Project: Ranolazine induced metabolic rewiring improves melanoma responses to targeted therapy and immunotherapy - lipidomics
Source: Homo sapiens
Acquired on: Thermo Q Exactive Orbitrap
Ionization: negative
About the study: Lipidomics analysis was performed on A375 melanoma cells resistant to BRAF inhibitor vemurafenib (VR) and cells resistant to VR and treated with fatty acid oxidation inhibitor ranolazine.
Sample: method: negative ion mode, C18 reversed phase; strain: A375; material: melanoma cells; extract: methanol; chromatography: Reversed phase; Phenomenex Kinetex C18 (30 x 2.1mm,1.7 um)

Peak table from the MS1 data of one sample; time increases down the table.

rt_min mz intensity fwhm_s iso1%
2.45 325.275 1.5e5 13 -
2.45 494.362 1.1e5 4 34
2.45 450.299 5.7e4 5 31
2.45 231.943 1.9e4 17 -
2.45 408.268 1.7e4 6 -
2.45 441.359 1.2e4 5 -
2.46 275.114 1.4e4 2 -
2.47 390.313 1.4e5 15 -
2.47 461.313 1.6e4 2 -
2.47 433.332 5.3e4 9 -
2.47 471.333 5.1e4 11 -
2.47 385.236 4.6e4 8 -
2.49 245.895 1.8e5 49 -
2.49 217.878 8.7e4 43 -
2.49 136.076 3.2e4 38 -
2.49 185.911 2.2e4 28 -
2.50 209.949 7.3e4 16 -
2.50 168.002 5.2e4 97 -
2.50 216.880 5.2e4 37 -
2.50 219.875 3.9e4 37 -
2.50 163.839 3.3e4 3 -
2.50 225.926 3.1e4 19 -
2.50 531.281 2.8e4 2 -
2.50 218.876 2.7e4 41 -
2.50 566.383 1.4e5 3 31
2.50 485.349 6.4e4 11 -
2.50 143.045 4.6e4 3 -
2.50 389.220 3.5e4 3 -
2.50 201.906 3.0e4 16 -
2.50 148.076 2.3e4 9 -
2.51 609.510 1.3e5 4 -
2.51 655.422 1.1e5 3 -
2.51 341.306 7.3e4 19 -
2.51 306.201 5.4e4 10 -
2.51 341.161 5.4e4 6 -
2.51 455.375 5.2e4 14 -
2.51 431.104 5.1e4 3 -
2.51 409.332 5.0e4 13 -
2.51 481.390 4.6e4 5 -
2.51 439.307 3.7e4 6 -
2.51 139.075 3.3e4 6 -
2.51 155.107 2.6e4 6 -
2.51 383.244 2.5e4 2 -
2.52 392.266 1.2e5 10 -
2.52 507.151 9.3e4 4 -
2.52 445.209 9.0e4 10 -
2.52 382.341 8.4e4 11 -
2.52 425.363 7.9e4 8 -
2.52 395.353 7.0e4 35 -
2.52 481.427 6.7e4 10 -
2.52 355.322 6.7e4 13 -
2.52 529.448 5.8e4 5 -
2.52 487.400 5.0e4 10 -
2.52 327.291 5.0e4 7 -
2.52 195.102 4.9e4 5 -
2.52 497.385 4.5e4 3 -
2.52 229.181 4.2e4 5 -
2.52 419.229 4.2e4 8 -
2.52 326.279 3.6e4 11 -
2.52 517.266 3.2e4 8 -
2.53 231.087 1.8e5 25 -
2.53 311.169 1.5e5 10 -
2.53 173.081 1.0e5 3 -
2.53 213.076 1.0e5 9 -
2.53 233.103 1.0e5 4 -
2.53 157.050 1.0e5 4 -
2.53 159.065 9.7e4 2 -
2.53 187.097 9.7e4 59 -
2.53 247.119 9.5e4 3 -
2.53 187.060 9.1e4 6 -
2.53 227.092 8.9e4 5 -
2.53 171.065 8.8e4 2 -
2.53 145.050 8.0e4 4 -
2.53 291.146 7.8e4 3 -
2.53 372.276 7.2e4 7 -
2.53 173.117 7.2e4 42 -
2.53 271.155 6.4e4 28 -
2.53 349.276 6.4e4 4 -
2.53 245.139 6.4e4 5 -
2.53 309.174 6.0e4 4 -
2.53 171.019 5.9e4 39 -
2.53 413.254 5.9e4 6 -
2.53 167.070 5.8e4 10 -
2.53 229.072 5.7e4 4 -
2.53 475.255 5.7e4 6 -
2.53 285.171 5.6e4 6 -
2.53 202.987 5.4e4 5 -
2.53 187.133 5.3e4 24 -
2.53 345.191 5.3e4 11 -
2.53 303.145 5.2e4 4 -
2.53 501.152 5.1e4 5 -
2.53 261.098 5.0e4 4 -
2.53 159.102 5.0e4 11 -
2.53 371.244 4.4e4 7 -
2.53 441.323 4.2e4 6 -
2.53 303.108 4.2e4 6 -
2.53 275.114 4.1e4 9 -
2.53 423.348 4.1e4 9 -
2.53 341.109 3.9e4 6 -
2.53 373.151 3.9e4 3 -
2.53 269.103 3.8e4 7 -
2.53 146.024 3.6e4 111 -
2.53 353.199 3.6e4 18 -
2.53 181.086 3.5e4 5 -
2.54 473.283 1.6e5 4 -
2.54 360.239 9.3e4 7 -
2.54 752.511 9.0e4 4 45
2.54 141.052 8.8e4 4 -
2.54 451.379 7.8e4 7 -
2.54 367.286 7.8e4 3 -
2.54 335.221 7.8e4 6 -
2.54 201.113 7.7e4 60 -
2.54 439.343 7.1e4 14 -
2.54 379.323 6.4e4 6 -
2.54 610.514 5.0e4 4 -
2.54 197.081 4.9e4 18 -
2.54 297.153 4.8e4 13 -
2.54 567.463 4.5e4 3 -
2.54 501.270 4.3e4 7 -
2.54 627.520 4.2e4 3 -
2.54 504.151 3.9e4 4 -
2.54 397.225 3.7e4 7 -
2.54 355.213 3.6e4 5 -
2.54 373.224 3.4e4 7 -
2.54 311.151 3.3e4 6 -
2.54 325.166 3.1e4 5 -
2.54 493.390 3.0e4 6 -
2.55 597.510 1.3e5 3 -
2.55 224.027 1.2e5 4 -
2.55 225.025 9.8e4 4 -
2.55 430.109 6.5e4 10 -
2.55 343.212 5.6e4 7 -
2.55 483.369 5.4e4 27 -
2.55 614.358 5.1e4 6 -
2.55 169.123 3.3e4 11 -
2.55 483.333 3.3e4 4 -
2.55 397.295 3.1e4 7 -
2.56 217.039 5.8e4 11 -
2.56 259.082 5.7e4 32 -
2.56 135.044 3.3e4 128 -
2.56 385.223 3.0e4 2 -
2.57 499.365 1.2e5 5 -
2.57 403.234 4.6e4 9 -
2.57 225.149 4.4e4 5 -
2.57 315.109 3.8e4 4 -
2.57 425.185 3.5e4 7 -
2.58 235.979 4.7e4 14 -
2.58 301.202 4.3e4 9 -
2.58 200.858 3.6e4 4 -
2.58 494.361 3.6e4 2 -
2.58 456.194 1.5e5 12 36
2.58 159.978 1.1e5 33 -
2.58 469.389 6.0e4 12 -
2.58 419.276 5.1e4 3 -
2.58 383.244 4.5e4 5 -
2.58 285.271 4.4e4 4 -
2.58 369.191 3.8e4 7 -
2.59 431.195 1.7e5 5 -
2.59 353.306 1.3e5 15 -
2.59 511.437 6.2e4 7 -
2.59 254.806 6.1e4 3 -
2.59 250.145 5.9e4 10 -
2.59 171.884 5.5e4 9 -
2.59 405.223 5.3e4 4 -
2.59 315.254 4.9e4 8 -
2.59 257.212 4.6e4 22 -
2.59 408.267 4.3e4 10 -
2.59 437.364 4.2e4 3 -
2.59 324.224 4.1e4 4 -
2.59 369.264 4.1e4 6 -
2.59 477.234 4.0e4 4 -
2.59 466.193 4.0e4 3 -
2.59 451.342 3.8e4 3 -
2.59 413.292 3.6e4 6 -
2.59 313.202 3.6e4 8 -
2.59 325.202 3.4e4 8 -
2.60 313.192 1.7e5 4 -
2.60 353.210 1.2e5 4 -
2.60 190.859 9.3e4 15 -
2.60 413.221 9.0e4 5 -
2.60 540.169 8.2e4 11 -
2.60 615.458 7.9e4 3 -
2.60 553.484 7.1e4 21 -
2.60 539.432 6.7e4 6 -
2.60 216.880 5.6e4 19 -
2.60 468.289 5.0e4 9 -
2.60 567.463 3.9e4 5 -
2.60 514.197 3.7e4 2 -
2.60 459.226 3.6e4 3 -
2.60 351.291 3.3e4 9 -
2.60 244.897 8.6e4 5 -
2.60 144.865 7.1e4 16 -
2.60 453.358 6.8e4 12 -
2.60 255.659 6.7e4 3 -
2.60 198.904 6.0e4 8 -
2.60 315.189 6.0e4 5 -
2.60 633.509 5.1e4 4 -
2.60 477.270 4.7e4 13 -
2.60 511.401 4.6e4 4 -
2.60 299.026 4.2e4 5 -
